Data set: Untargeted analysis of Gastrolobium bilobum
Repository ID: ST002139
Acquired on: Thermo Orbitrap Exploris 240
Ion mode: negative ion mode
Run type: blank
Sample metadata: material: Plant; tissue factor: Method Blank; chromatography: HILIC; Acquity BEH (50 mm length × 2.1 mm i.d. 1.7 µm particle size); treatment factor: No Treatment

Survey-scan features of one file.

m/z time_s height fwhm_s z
226.9785 4 3.4e4 2 -
221.9030 4 5.7e4 9 -
140.9861 4 2.9e4 5 -
158.8467 4 2.7e4 3 -
263.8895 4 2.7e4 4 -
231.9164 5 4.6e4 2 -
146.9232 5 3.7e4 2 -
363.9730 5 2.7e4 5 -
236.8305 5 3.1e4 5 -
231.9467 5 3.6e4 1 -
255.9270 6 4.1e4 8 -
277.0668 6 2.9e4 7 -
145.9309 6 3.3e4 4 -
230.9404 6 2.6e4 1 -
190.8884 6 2.9e4 5 -
231.9165 6 3.9e4 2 -
144.9273 6 2.6e4 1 -
316.8749 7 2.8e4 1 -
352.8814 7 3.4e4 5 -
302.8987 7 3.7e4 4 -
328.8103 7 2.7e4 3 -
155.8657 7 4.4e4 5 -
362.7794 7 3.0e4 1 -
252.9163 8 2.6e4 1 -
80.0016 8 3.0e4 5 -
104.9538 8 2.8e4 2 -
195.8109 8 8.2e4 3 -
199.8050 8 5.4e4 1 -
207.8367 8 1.4e5 1 -
325.8622 8 9.5e4 1 -
68.9958 8 9.4e4 4 -
136.9098 8 8.0e4 1 -
226.9785 8 6.7e4 1 -
340.8365 8 6.1e4 1 -
209.8338 8 4.8e4 1 -
327.8591 8 3.7e4 1 -
410.8645 8 3.5e4 1 -
388.8413 8 3.3e4 1 -
121.9441 8 3.2e4 8 -
386.8412 9 1.9e5 1 -
205.8397 9 1.7e5 1 -
326.9033 9 1.6e5 1 -
336.8589 9 1.2e5 1 -
102.9488 9 9.9e4 8 -
147.9470 9 7.4e4 1 -
225.8974 9 5.6e4 1 -
394.8907 9 5.1e4 1 -
85.9465 9 3.8e4 3 -
165.8945 9 3.5e4 2 -
260.9163 9 3.2e4 4 -
138.9069 9 2.7e4 1 -
248.9603 9 1.8e5 1 -
180.9730 9 1.5e5 1 -
174.9260 9 1.3e5 1 1
342.8774 9 7.3e4 1 -
130.9365 9 6.3e4 2 -
262.9761 9 4.9e4 6 -
316.9479 9 4.9e4 1 -
175.9246 9 4.6e4 2 -
307.8964 9 4.5e4 2 -
309.8918 9 3.0e4 1 -
350.8681 9 2.8e4 1 -
98.9490 9 9.7e4 1 -
101.9414 9 8.4e4 3 -
187.0975 9 7.7e4 1 -
264.9344 9 6.7e4 1 -
201.9575 9 5.7e4 1 -
147.9269 9 5.0e4 2 -
171.9317 9 4.9e4 1 -
196.9469 9 3.2e4 2 -
256.9206 9 3.1e4 1 -
332.9218 9 3.0e4 1 -
148.9526 9 2.6e4 1 -
172.9579 9 1.8e5 1 -
218.9634 9 1.8e5 1 -
601.3613 9 1.1e5 1 -
65.2653 9 9.5e4 1 -
331.9326 9 7.9e4 1 -
385.8734 9 7.7e4 2 -
275.8797 9 6.3e4 2 -
217.1193 9 5.2e4 2 -
383.8804 9 4.4e4 1 -
191.0197 9 4.3e4 2 -
148.9188 9 4.3e4 3 -
558.4161 9 4.0e4 1 -
173.0820 9 3.9e4 3 -
257.9195 9 3.9e4 1 -
461.1157 9 8.9e4 1 1
553.2890 9 8.1e4 1 -
619.3713 9 6.9e4 1 -
491.3743 9 6.2e4 1 -
145.9497 9 4.2e4 1 -
509.2986 9 4.1e4 1 -
197.9093 9 3.5e4 1 -
507.3688 9 3.5e4 1 -
422.3060 9 3.2e4 1 -
179.9026 9 3.1e4 2 -
185.0068 9 3.0e4 1 -
142.9818 9 2.7e4 1 -
545.2993 9 1.5e5 1 1
